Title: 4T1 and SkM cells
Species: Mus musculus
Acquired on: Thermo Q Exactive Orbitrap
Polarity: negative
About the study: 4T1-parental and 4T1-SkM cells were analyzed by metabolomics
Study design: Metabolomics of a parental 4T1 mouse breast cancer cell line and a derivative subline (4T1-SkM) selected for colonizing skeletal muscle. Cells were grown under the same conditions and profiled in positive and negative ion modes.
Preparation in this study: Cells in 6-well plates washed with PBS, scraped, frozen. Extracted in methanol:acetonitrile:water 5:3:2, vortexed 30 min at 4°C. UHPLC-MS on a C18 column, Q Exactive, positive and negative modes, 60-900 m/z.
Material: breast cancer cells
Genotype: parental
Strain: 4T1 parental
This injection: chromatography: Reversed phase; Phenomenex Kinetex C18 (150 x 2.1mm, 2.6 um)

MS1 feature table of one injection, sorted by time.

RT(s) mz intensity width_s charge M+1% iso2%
170 178.880 3.9e3 6 - - -
170 129.030 3.0e3 8 - - -
170 213.015 2.7e3 5 - - -
171 99.924 8.7e3 3 - - -
171 613.383 3.3e3 10 - - -
171 794.547 2.9e3 22 - - -
171 172.097 2.9e3 13 - - -
171 581.358 2.8e3 19 - - -
171 140.045 2.3e3 4 - - -
171 431.320 2.2e3 4 - - -
172 393.286 7.3e3 50 - - -
172 677.449 3.7e3 2 - - -
172 424.272 2.4e3 4 - - -
172 269.212 2.3e3 7 - - -
172 765.556 3.1e3 5 - - -
173 459.327 2.6e3 4 - - -
173 142.050 3.2e3 8 - - -
173 249.153 2.1e3 5 - - -
173 132.867 4.4e4 14 - - -
173 392.284 3.6e4 52 - - -
173 160.934 1.9e4 17 - - -
173 221.800 1.8e4 5 - - -
173 534.354 1.1e4 63 - - -
173 152.001 5.9e3 7 - - -
173 144.991 4.7e3 11 - - -
173 309.174 4.3e3 22 - - -
174 511.473 8.8e4 2 - - -
174 323.220 7.3e4 3 1 14 -
174 325.184 7.1e4 73 - - -
174 108.995 7.0e4 14 - - -
174 136.890 6.8e4 5 - - -
174 313.192 6.0e4 3 1 15 39
174 126.904 6.0e4 5 - - -
174 729.626 5.6e4 2 1 70 21
174 337.236 5.1e4 3 1 19 -
174 132.056 4.4e4 7 - - -
174 120.055 4.2e4 2 - - -
174 533.454 2.8e4 2 1 34 -
174 315.254 2.8e4 2 - - -
174 587.339 2.7e4 62 1 44 -
174 159.067 2.2e4 2 - - -
174 223.798 2.2e4 5 - - -
174 495.318 2.1e4 3 - - -
174 536.381 2.0e4 42 - - -
174 236.096 1.8e4 52 - - -
174 134.035 1.6e4 4 - - -
174 155.873 1.6e4 5 - - -
174 613.559 1.6e4 4 1 38 -
174 441.262 1.5e4 37 - - -
174 561.438 1.4e4 3 1 31 -
174 298.943 1.4e4 4 - - -
174 99.924 1.2e4 4 - - -
174 132.899 1.1e4 5 - - -
174 807.603 9.0e3 1 - - -
174 663.507 8.7e3 2 - - -
174 244.985 8.6e3 21 - - -
174 789.591 8.1e3 2 1 63 -
174 130.991 6.8e3 4 - - -
174 395.151 6.4e3 2 - - -
174 210.078 6.0e3 9 - - -
174 127.896 5.0e3 9 - - -
174 185.082 4.8e3 7 - - -
174 157.991 4.6e3 7 - - -
174 183.067 4.4e3 8 - - -
174 164.046 4.3e3 3 - - -
174 212.094 4.3e3 2 - - -
174 240.081 3.4e3 13 - - -
174 248.973 3.2e3 7 - - -
174 116.070 3.1e3 7 - - -
174 116.962 3.1e3 9 - - -
174 92.024 7.2e4 2 - - -
174 91.029 3.2e4 2 - - -
174 291.210 2.3e4 2 - - -
174 116.024 2.1e4 2 - - -
174 242.176 1.7e4 3 - - -
174 107.037 9.7e3 2 - - -
174 293.206 8.7e3 2 - - -
174 159.030 8.6e3 10 - - -
174 443.260 5.4e3 4 - - -
174 583.512 5.2e3 4 - - -
174 389.522 3.0e3 6 - - -
174 114.996 2.7e3 5 - - -
175 125.899 1.2e4 6 - - -
175 158.081 7.3e3 15 - - -
175 201.906 5.8e3 25 - - -
175 169.051 5.0e3 7 - - -
175 442.265 3.7e3 17 - - -
175 212.005 3.5e3 12 - - -
175 169.958 3.4e3 12 - - -
175 279.164 3.1e3 3 - - -
176 311.169 9.8e4 59 - - -
176 297.153 3.6e4 64 1 20 -
176 119.946 1.9e4 28 - - -
176 133.991 1.5e4 47 - - -
176 326.188 1.4e4 57 - - -
176 225.796 1.3e4 14 - - -
176 136.862 1.2e4 5 - - -
176 589.337 1.2e4 49 - - -
176 378.304 8.3e3 10 - - -
176 121.943 7.5e3 6 - - -
176 363.250 7.3e3 5 - - -
176 137.985 6.4e3 39 - - -
176 537.384 6.3e3 10 - - -
176 419.319 5.3e3 29 - - -
176 654.461 4.5e3 8 - - -
176 144.066 4.1e3 29 - - -
176 110.898 4.1e3 6 - - -
176 151.039 4.0e3 16 - - -
176 150.001 3.9e3 15 - - -
176 240.100 3.7e3 14 - - -
176 156.066 3.3e3 18 - - -
176 93.000 3.2e3 18 - - -
176 144.041 3.2e3 18 - - -
176 95.552 2.6e3 5 - - -
176 100.924 2.3e3 6 - - -
176 199.133 2.2e3 3 - - -
176 92.024 8.4e4 2 - - -
176 145.051 6.7e4 4 1 8 -
176 133.051 5.4e4 5 - - -
176 109.039 4.2e4 2 - - -
176 91.029 4.2e4 4 - - -
176 124.050 2.3e4 4 - - -
176 327.254 2.1e4 2 - - -
176 377.237 2.1e4 2 - - -
176 107.024 1.7e4 4 - - -
176 110.035 1.7e4 2 - - -
176 82.028 1.6e4 3 - - -
176 68.013 1.5e4 6 - - -
176 138.066 1.5e4 2 - - -
176 97.039 1.4e4 5 - - -
176 95.024 1.3e4 6 - - -
176 105.044 1.1e4 4 - - -
176 66.008 1.1e4 7 - - -
176 82.040 1.1e4 7 - - -
176 84.027 1.0e4 4 - - -
176 96.055 1.0e4 3 - - -
176 80.024 9.2e3 6 - - -
176 317.225 6.4e3 2 - - -
176 125.034 6.2e3 13 - - -
176 178.061 4.9e3 6 - - -
176 211.073 4.8e3 6 - - -
176 188.093 4.4e3 7 - - -
176 84.008 4.0e3 4 - - -
176 115.014 3.8e3 5 - - -
176 100.003 3.7e3 17 - - -
176 105.018 3.5e3 4 - - -
176 162.077 3.3e3 7 - - -
176 249.078 3.3e3 4 - - -
176 190.073 3.0e3 3 - - -
176 301.095 2.9e3 7 - - -
177 87.019 4.9e3 21 - - -
177 256.846 4.8e3 5 - - -
177 173.118 4.0e3 6 - - -
178 171.019 3.0e3 4 - - -
178 90.008 1.0e5 2 - - -
178 131.035 6.8e4 4 1 8 -
178 392.308 4.1e4 74 - - -
178 116.024 3.9e4 2 - - -
178 104.024 3.3e4 4 - - -
178 118.040 3.3e4 4 - - -
178 108.019 3.2e4 4 - - -
178 93.008 2.7e4 3 - - -
178 120.019 2.3e4 3 - - -
178 89.013 1.6e4 3 - - -
178 170.046 1.6e4 4 - - -
178 182.046 1.2e4 2 - - -
178 173.046 9.4e3 7 - - -
178 144.041 5.8e3 12 - - -
178 197.057 3.9e3 5 - - -
178 663.488 3.9e3 18 - - -
179 495.301 5.3e3 11 - - -
179 462.351 3.4e3 11 - - -
179 185.118 3.1e3 5 - - -
179 467.232 2.6e3 8 - - -
179 273.075 2.4e3 6 - - -
180 417.322 1.7e4 3 - - -
180 526.294 1.1e4 11 1 37 -
180 403.307 1.0e4 2 - - -
180 394.281 3.3e3 3 - - -
180 191.107 2.5e3 3 - - -
180 136.890 5.5e4 6 - - -
180 180.989 4.1e3 8 - - -
180 230.986 3.5e3 2 - - -
180 279.164 2.3e3 3 - - -
181 307.264 8.8e3 4 - - -
181 99.007 4.0e3 9 - - -
181 181.036 3.8e3 15 - - -
181 138.940 3.3e3 6 - - -
181 535.350 2.9e3 3 - - -
181 255.088 4.3e3 3 - - -
182 142.015 9.9e3 2 - - -
182 117.019 9.9e3 2 - - -
182 125.899 9.4e3 8 - - -
182 183.042 7.6e3 4 - - -
182 172.025 5.4e3 2 - - -
182 187.062 3.8e3 2 - - -
182 213.186 3.8e3 11 - - -
182 223.798 2.3e4 11 - - -
182 641.572 5.9e3 11 - - -
182 160.051 4.6e3 7 - - -
